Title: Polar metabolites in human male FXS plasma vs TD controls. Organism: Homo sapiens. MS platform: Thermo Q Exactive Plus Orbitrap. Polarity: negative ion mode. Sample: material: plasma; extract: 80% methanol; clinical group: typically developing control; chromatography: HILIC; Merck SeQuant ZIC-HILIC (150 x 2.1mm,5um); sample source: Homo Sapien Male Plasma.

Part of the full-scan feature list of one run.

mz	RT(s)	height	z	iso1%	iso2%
91.029	560	1.0e6	-	-	-
121.051	560	1.0e6	-	-	-
118.040	560	9.5e5	-	-	-
134.035	560	9.5e5	-	-	-
122.035	560	9.3e5	-	-	-
148.051	560	9.1e5	-	-	-
157.051	560	8.8e5	-	-	-
343.995	564	1.8e7	1	9	1
291.084	564	1.2e7	1	10	2
329.031	564	8.8e6	1	10	2
134.046	564	4.8e6	-	-	-
167.020	564	2.3e6	-	-	-
164.011	564	2.1e6	-	-	-
208.934	564	1.4e6	-	-	-
342.000	564	1.1e6	-	-	-
95.979	565	1.4e6	-	-	-
94.979	570	2.7e7	-	-	-
134.046	570	5.0e6	-	-	-
172.957	571	1.7e7	-	-	-
95.979	573	1.6e6	-	-	-
96.976	573	1.1e6	-	-	-
193.035	573	1.1e6	1	8	-
109.039	574	1.9e6	-	-	-
132.056	574	1.7e6	-	-	-
91.029	574	8.7e5	-	-	-
133.013	577	1.4e7	1	4	1
115.002	578	2.0e6	1	4	-
179.055	580	2.5e6	1	8	-
128.034	580	1.3e6	-	-	-
94.979	581	2.8e7	-	-	-
154.946	581	7.1e6	-	-	-
134.046	581	5.1e6	-	-	-
161.045	581	3.6e6	-	-	-
76.969	583	7.2e6	-	-	-
173.957	583	1.9e6	-	-	-
95.979	583	1.4e6	-	-	-
94.979	584	2.7e7	-	-	-
154.946	586	7.2e6	-	-	-
310.902	587	1.2e6	-	-	-
172.957	588	1.8e7	-	-	-
232.924	588	3.9e6	-	-	-
135.029	590	2.7e6	-	-	-
292.892	590	1.8e6	-	-	-
174.954	590	1.3e6	-	-	-
154.946	591	7.4e6	-	-	-
109.039	596	2.0e6	-	-	-
145.051	596	1.7e6	-	-	-
122.035	596	9.6e5	-	-	-
91.029	596	9.2e5	-	-	-
148.051	596	9.1e5	-	-	-
315.042	596	5.7e6	1	11	2
94.979	601	2.6e7	-	-	-
95.979	601	1.3e6	-	-	-
96.976	601	9.2e5	-	-	-
132.056	604	1.5e6	-	-	-
76.969	609	6.6e6	-	-	-
94.979	611	2.5e7	-	-	-
161.045	611	3.3e6	-	-	-
95.979	613	1.3e6	-	-	-
109.039	617	1.6e6	-	-	-
134.046	619	5.1e6	-	-	-
199.969	622	4.5e6	1	3	8
94.979	623	2.4e7	-	-	-
95.979	624	1.3e6	-	-	-
128.034	624	1.2e6	-	-	-
76.969	626	6.4e6	-	-	-
172.957	629	1.6e7	-	-	-
134.046	632	4.8e6	-	-	-
95.979	632	1.3e6	-	-	-
109.039	633	1.8e6	1	6	-
91.029	633	9.1e5	-	-	-
121.051	633	9.0e5	-	-	-
94.979	635	2.4e7	-	-	-
83.024	635	1.1e6	-	-	-
134.046	637	4.7e6	-	-	-
76.969	640	6.3e6	-	-	-
95.979	642	1.2e6	-	-	-
134.046	643	4.7e6	-	-	-
88.987	643	1.9e6	-	-	-
94.979	645	2.0e7	-	-	-
135.944	645	9.4e5	-	-	-
406.903	645	1.5e6	1	20	13
96.959	646	3.2e7	-	-	-
94.979	648	2.0e7	-	-	-
270.925	648	9.5e5	-	-	-
252.915	649	4.8e6	-	-	-
133.013	649	1.9e6	-	-	-
83.024	649	8.6e5	-	-	-
96.959	650	8.2e7	1	0	5
94.979	650	1.9e7	-	-	-
109.039	650	1.9e6	-	-	-
131.034	650	1.1e6	-	-	-
174.937	652	1.1e7	-	-	-
194.927	652	8.1e6	-	-	-
106.040	652	7.0e6	1	5	3
134.046	652	5.1e6	-	-	-
107.035	652	4.6e6	1	5	-
132.056	652	1.9e6	1	9	-
145.051	652	1.7e6	-	-	-
216.909	652	1.1e6	-	-	-
128.034	652	1.0e6	-	-	-
118.040	652	9.8e5	-	-	-
91.029	652	9.0e5	-	-	-
148.051	652	8.6e5	-	-	-
94.979	653	1.9e7	-	-	-
131.034	653	1.0e6	-	-	-
133.013	656	1.3e6	-	-	-
372.971	658	1.3e6	1	12	5
191.019	659	5.7e7	1	7	1
111.008	659	8.2e6	1	5	1
173.008	659	6.5e6	1	7	1
129.018	659	4.7e6	1	6	-
85.028	659	2.2e6	1	5	-
95.979	659	1.0e6	-	-	-
154.946	660	2.7e6	-	-	-
94.979	663	2.2e7	-	-	-
95.979	665	1.1e6	-	-	-
133.013	665	1.1e6	-	-	-
76.969	671	5.8e6	-	-	-
134.046	671	4.8e6	-	-	-
133.013	671	9.3e5	-	-	-
109.039	672	1.4e6	-	-	-
95.979	672	1.2e6	-	-	-
131.034	674	1.0e6	1	8	22
109.039	678	1.6e6	-	-	-
94.979	679	2.3e7	-	-	-
76.969	679	6.2e6	-	-	-
134.046	681	4.7e6	-	-	-
154.946	682	5.4e6	-	-	-
83.024	684	1.5e6	-	-	-
106.040	685	8.2e6	-	-	-
131.081	691	1.1e6	-	-	-
94.979	694	2.3e7	-	-	-
76.969	695	6.3e6	-	-	-
94.979	697	2.5e7	-	-	-
133.051	700	8.5e5	-	-	-
107.035	701	5.7e6	1	5	-
109.039	701	2.3e6	1	5	-
132.056	701	2.3e6	1	8	-
145.051	701	2.0e6	1	8	-
131.035	701	1.5e6	1	6	20
83.024	701	1.5e6	-	-	-
122.035	701	1.2e6	-	-	-
121.051	701	1.2e6	-	-	-
148.051	701	1.1e6	-	-	-
118.040	701	1.0e6	-	-	-
134.035	701	1.0e6	-	-	-
157.051	701	9.7e5	-	-	-
92.024	701	9.2e5	-	-	-
163.062	701	9.2e5	-	-	-
136.051	701	8.6e5	-	-	-
76.969	702	6.2e6	-	-	-
94.979	704	2.4e7	-	-	-
181.071	711	1.7e6	-	-	-
131.034	711	1.2e6	-	-	-
94.979	718	2.4e7	-	-	-
172.957	724	1.6e7	-	-	-
76.969	724	5.9e6	-	-	-
173.957	724	1.7e6	-	-	-
94.979	726	2.5e7	-	-	-
94.979	744	2.3e7	-	-	-
172.957	749	1.7e7	-	-	-
94.979	753	2.4e7	1	0	-
76.969	753	6.2e6	-	-	-
145.097	753	4.6e6	1	6	-
172.957	757	1.7e7	-	-	-
173.957	757	1.8e6	-	-	-
94.979	768	2.4e7	-	-	-
94.979	775	2.2e7	-	-	-
76.969	778	5.9e6	-	-	-
173.103	782	3.4e6	1	6	-
131.081	783	8.9e5	1	7	-
94.979	786	2.3e7	-	-	-
76.969	786	5.8e6	-	-	-
94.979	798	2.1e7	-	-	-
76.969	798	5.1e6	-	-	-
131.034	801	1.2e6	1	6	-
76.969	808	5.5e6	-	-	-
112.936	811	2.1e6	-	-	-
94.979	817	2.3e7	-	-	-
172.957	824	1.3e7	-	-	-
94.979	828	2.3e7	-	-	-
76.969	828	5.7e6	-	-	-
131.035	830	1.1e6	-	-	-
254.982	834	1.7e6	-	-	-
131.035	836	1.2e6	1	6	-
94.979	837	2.3e7	-	-	-
94.979	841	2.2e7	-	-	-
76.969	843	5.4e6	-	-	-
172.957	847	1.4e7	-	-	-
94.979	850	2.2e7	-	-	-
76.969	854	5.6e6	-	-	-
94.979	860	2.3e7	-	-	-
131.034	865	1.1e6	1	7	-
94.979	870	2.2e7	-	-	-
76.969	872	5.0e6	-	-	-
94.979	879	2.3e7	-	-	-
76.969	879	5.6e6	-	-	-
83.024	879	1.4e6	-	-	-
122.035	879	1.1e6	1	5	-
